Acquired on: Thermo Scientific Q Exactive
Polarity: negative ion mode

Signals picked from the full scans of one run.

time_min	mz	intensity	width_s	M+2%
17.41	805.529	2.1e5	6	-
17.42	362.982	5.5e5	4	-
17.42	561.976	4.0e5	2	-
17.42	537.017	4.0e5	2	-
17.42	583.982	3.2e5	5	-
17.42	183.014	3.0e5	14	-
17.42	886.467	2.7e5	5	-
17.42	698.500	1.3e6	14	-
17.42	443.997	3.4e5	2	-
17.43	387.270	1.4e6	12	-
17.43	694.506	5.4e5	4	-
17.43	554.014	4.7e5	2	-
17.43	471.985	4.0e5	2	-
17.43	911.493	3.9e5	2	-
17.43	509.988	3.6e5	3	-
17.43	794.965	3.2e5	1	-
17.43	734.967	3.0e5	2	-
17.43	808.983	3.0e5	10	-
17.43	686.479	2.8e5	3	-
17.43	636.465	2.7e5	6	-
17.43	551.445	3.9e5	10	-
17.43	157.123	3.7e5	5	-
17.43	887.032	3.6e5	4	-
17.43	967.968	3.5e5	2	-
17.43	674.977	3.4e5	2	-
17.43	167.066	3.2e5	3	-
17.44	692.974	8.2e5	40	-
17.44	869.991	7.7e5	3	-
17.44	733.013	4.5e5	2	-
17.45	140.798	6.2e5	3	-
17.45	721.960	4.8e5	4	-
17.45	124.002	3.0e5	9	-
17.45	468.640	2.1e5	5	-
17.45	583.482	5.1e5	3	-
17.45	511.027	3.5e5	5	-
17.45	643.951	2.8e5	2	-
17.46	576.999	4.4e5	3	-
17.46	225.995	2.9e5	7	-
17.46	180.038	2.7e5	6	-
17.46	920.548	2.7e5	3	-
